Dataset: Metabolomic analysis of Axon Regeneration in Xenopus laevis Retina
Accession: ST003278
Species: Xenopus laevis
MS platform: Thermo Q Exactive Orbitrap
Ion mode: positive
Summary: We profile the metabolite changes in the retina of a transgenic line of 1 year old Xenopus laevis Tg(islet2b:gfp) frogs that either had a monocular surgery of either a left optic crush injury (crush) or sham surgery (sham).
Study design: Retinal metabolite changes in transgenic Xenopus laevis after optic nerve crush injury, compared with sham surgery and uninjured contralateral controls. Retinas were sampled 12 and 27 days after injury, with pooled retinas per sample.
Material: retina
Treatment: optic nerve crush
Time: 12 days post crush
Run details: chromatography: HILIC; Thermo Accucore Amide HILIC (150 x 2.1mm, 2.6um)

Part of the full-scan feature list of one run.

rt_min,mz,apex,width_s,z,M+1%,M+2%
0.95,680.479,2.1e6,13,1,49,-
0.95,302.219,1.1e6,10,1,8,-
0.99,133.076,7.6e6,7,-,-,-
0.99,86.097,5.1e6,6,1,5,-
0.99,104.107,4.6e6,7,-,-,-
1.01,83.061,8.3e7,12,-,-,-
1.01,205.079,4.8e7,6,1,12,5
1.01,432.237,1.5e7,10,1,25,3
1.01,81.045,1.1e7,22,-,-,-
1.01,95.061,8.7e6,19,-,-,-
1.01,367.283,7.6e6,10,1,23,3
1.01,301.215,4.8e6,10,-,-,-
1.01,421.316,3.6e6,16,1,25,3
1.01,339.252,3.1e6,9,1,25,-
1.01,349.273,2.8e6,9,1,24,-
1.01,299.121,2.1e6,14,1,16,-
1.01,415.210,1.3e6,10,-,-,-
1.01,394.352,1.2e6,15,1,24,-
1.01,438.378,1.2e6,14,1,24,-
1.02,284.330,2.7e7,10,-,-,-
1.02,180.059,4.3e6,13,1,9,4
1.02,179.063,2.5e6,13,1,11,15
1.02,430.243,2.3e6,10,1,22,-
1.02,483.164,2.2e6,9,1,33,5
1.02,333.205,1.7e6,13,1,18,-
1.02,327.072,1.4e6,7,1,18,10
1.02,181.043,1.3e6,9,1,10,-
1.02,219.095,1.2e6,10,-,-,-
1.02,173.107,1.1e6,30,1,13,-
1.04,83.061,7.8e7,6,-,-,-
1.09,123.079,6.2e6,25,-,-,-
1.09,105.043,3.2e6,19,-,-,-
1.09,134.079,1.5e6,26,-,-,-
1.13,81.045,1.4e7,8,-,-,-
1.15,279.093,1.6e7,18,-,-,-
1.15,123.079,6.2e6,4,-,-,-
1.16,83.061,8.4e7,3,-,-,-
1.16,95.061,1.2e7,7,-,-,-
1.16,429.372,3.2e6,14,1,26,-
1.16,146.117,2.8e6,7,-,-,-
1.20,83.061,9.1e7,4,-,-,-
1.21,104.107,7.7e6,7,1,6,-
1.21,86.097,6.8e6,7,1,5,-
1.23,574.910,1.1e6,15,1,24,-
1.25,83.061,1.0e8,6,-,-,-
1.25,81.045,1.3e7,6,-,-,-
1.25,123.079,6.4e6,6,-,-,-
1.25,87.092,2.0e6,37,-,-,-
1.28,284.330,3.9e7,15,-,-,-
1.30,83.061,1.0e8,4,-,-,-
1.32,81.045,1.4e7,6,-,-,-
1.32,133.076,1.1e7,4,-,-,-
1.37,83.061,9.4e7,10,-,-,-
1.37,95.061,1.1e7,8,-,-,-
1.37,198.097,6.2e6,26,1,5,-
1.37,256.175,3.3e6,21,1,10,-
1.37,212.149,2.3e6,23,1,11,-
1.37,123.055,1.1e6,31,-,-,-
1.39,195.122,1.6e6,12,1,9,-
1.41,81.045,1.3e7,3,1,5,1
1.41,82.053,5.8e6,41,-,-,-
1.44,81.045,1.5e7,12,1,4,-
1.44,74.097,9.5e6,12,-,-,-
1.44,123.079,5.8e6,14,-,-,-
1.46,82.053,6.7e6,6,-,-,-
1.55,81.045,1.0e7,5,-,-,-
1.58,440.409,1.5e6,15,-,-,-
1.62,82.053,6.0e6,16,1,4,-
1.67,284.330,4.1e7,27,-,-,-
1.67,86.097,6.0e6,13,-,-,-
1.67,146.117,2.6e6,8,-,-,-
1.69,74.097,1.1e7,12,-,-,-
1.69,95.061,9.1e6,3,-,-,-
1.72,83.061,8.1e7,8,-,-,-
1.72,81.045,1.2e7,4,-,-,-
1.74,123.079,5.4e6,7,-,-,-
1.74,104.107,5.2e6,8,1,6,-
1.76,83.061,8.0e7,4,-,-,-
1.77,83.061,8.0e7,6,-,-,-
1.77,95.061,1.0e7,6,-,-,-
1.79,81.045,1.5e7,20,-,-,-
1.88,74.097,2.0e7,16,1,5,-
1.88,123.079,6.3e6,17,-,-,-
1.90,83.061,1.0e8,10,1,0,-
1.90,284.330,8.5e7,12,1,20,2
1.90,279.093,2.5e7,13,1,18,2
1.90,104.107,1.6e7,4,1,6,-
1.90,86.097,1.5e7,4,1,6,1
1.90,95.061,1.4e7,9,1,5,-
1.90,205.079,9.5e6,14,1,13,5
1.90,304.299,7.5e6,15,-,-,-
1.90,256.299,6.7e6,16,-,-,-
1.90,324.150,6.5e6,20,1,22,-
1.90,298.310,5.6e6,14,1,19,-
1.90,102.092,4.6e6,14,1,6,-
1.90,87.092,3.6e6,26,1,5,-
1.90,300.201,3.4e6,14,1,14,-
1.90,256.175,3.3e6,14,1,11,-
1.90,344.227,3.1e6,13,-,-,-
1.90,388.253,2.4e6,14,1,19,-
1.90,432.279,2.0e6,14,1,19,-
1.90,476.305,1.6e6,15,-,-,-
1.90,263.088,1.6e6,14,1,19,-
1.90,520.332,1.6e6,13,1,28,-
1.90,88.112,1.4e6,4,-,-,-
1.90,132.102,1.4e6,13,-,-,-
1.90,305.156,1.2e6,9,-,-,-
1.90,261.130,1.2e6,13,1,11,-
1.90,353.144,1.1e6,13,1,25,-
1.90,217.104,1.1e6,14,-,-,-
1.90,113.107,1.1e6,16,-,-,-
1.90,564.358,1.1e6,16,1,24,-
1.95,146.117,8.9e6,9,-,-,-
1.98,74.097,1.5e7,13,-,-,-
1.98,105.043,3.6e6,13,-,-,-
2.02,83.061,9.9e7,6,-,-,-
2.02,74.097,1.2e7,3,-,-,-
2.03,123.079,6.3e6,4,1,7,-
2.07,83.061,9.2e7,6,-,-,-
2.07,95.061,1.2e7,6,-,-,-
2.09,83.061,8.7e7,4,-,-,-
2.09,81.045,1.4e7,16,-,-,-
2.10,83.061,9.6e7,3,-,-,-
2.10,74.097,1.4e7,5,-,-,-
2.16,83.061,8.7e7,5,-,-,-
2.17,74.097,1.8e7,4,-,-,-
2.19,83.061,9.4e7,9,-,-,-
2.19,316.211,8.0e6,35,-,-,-
2.19,86.097,7.3e6,4,1,4,-
2.19,104.107,6.1e6,4,-,-,-
2.24,352.181,4.0e6,23,1,22,3
2.24,125.107,1.7e6,58,-,-,-
2.26,82.053,6.0e6,14,1,2,-
2.31,81.045,1.3e7,7,-,-,-
2.31,82.053,6.4e6,10,1,4,-
2.33,81.045,1.3e7,3,-,-,-
2.35,74.097,2.0e7,14,-,-,-
2.42,83.061,8.3e7,3,-,-,-
2.42,81.045,1.4e7,3,-,-,-
2.42,95.061,9.5e6,5,-,-,-
2.45,83.061,7.8e7,5,-,-,-
2.49,104.107,5.4e6,4,-,-,-
2.51,83.061,9.4e7,6,-,-,-
2.51,81.045,1.5e7,22,-,-,-
2.51,82.053,6.1e6,24,1,4,-
2.52,83.061,8.9e7,4,-,-,-
2.52,123.079,6.1e6,16,-,-,-
2.56,95.061,1.3e7,14,-,-,-
2.58,83.061,1.1e8,8,-,-,-
2.58,74.097,1.7e7,14,-,-,-
2.58,86.097,9.2e6,4,-,-,-
2.58,104.107,8.9e6,6,1,13,-
2.58,205.079,2.6e6,16,1,11,4
2.59,284.330,6.9e7,7,1,20,-
2.59,332.330,2.9e7,7,1,24,3
2.59,279.093,1.7e7,6,-,-,-
2.59,337.240,1.5e7,7,1,9,1
2.59,316.211,1.1e7,14,1,17,1
2.59,304.299,8.4e6,7,1,22,2
2.59,146.117,8.1e6,6,1,8,-
2.59,360.362,7.7e6,7,1,25,3
2.59,102.092,7.5e6,6,1,6,-
2.59,298.310,4.8e6,7,1,21,2
2.59,105.043,4.3e6,6,1,4,-
2.59,88.113,2.4e6,5,-,-,-
2.59,346.310,1.7e6,6,1,25,-
2.59,87.100,1.4e6,5,-,-,-
2.59,344.227,1.4e6,7,-,-,-
2.59,132.102,1.3e6,6,-,-,-
2.59,263.088,1.2e6,6,1,17,-
2.59,79.990,1.1e6,6,-,-,-
2.63,154.072,3.8e6,4,-,-,-
2.66,83.061,1.2e8,4,1,4,-
2.66,123.079,7.2e6,14,-,-,-
2.66,790.536,1.4e6,4,1,53,-
2.70,86.097,6.4e6,5,-,-,-
2.70,272.258,2.8e6,13,1,18,-
2.72,83.061,1.1e8,5,-,-,-
2.72,284.330,6.8e7,9,1,20,-
2.72,137.045,2.2e7,7,-,-,-
2.72,74.097,1.5e7,22,-,-,-
2.72,95.061,1.4e7,9,-,-,-
2.73,836.520,5.9e6,20,1,55,-
2.75,83.061,9.3e7,4,-,-,-
2.77,83.061,1.0e8,5,-,-,-
2.79,95.061,1.1e7,3,-,-,-
2.80,137.046,3.3e7,6,-,-,-
2.80,81.045,1.3e7,5,-,-,-
2.84,95.061,1.1e7,14,-,-,-
2.85,83.061,9.6e7,9,1,0,-
2.87,137.046,5.7e7,10,1,5,-
2.87,154.072,1.0e7,15,1,5,-
2.87,182.103,6.7e6,18,1,8,-
2.87,178.072,5.7e6,18,1,8,-
2.87,838.537,3.4e6,21,1,59,16
2.87,790.536,1.2e6,16,1,51,-
2.91,284.330,5.2e7,9,-,-,-
2.98,83.061,9.7e7,9,-,-,-
2.98,81.045,1.5e7,13,-,-,-
2.98,82.053,6.9e6,14,1,4,-
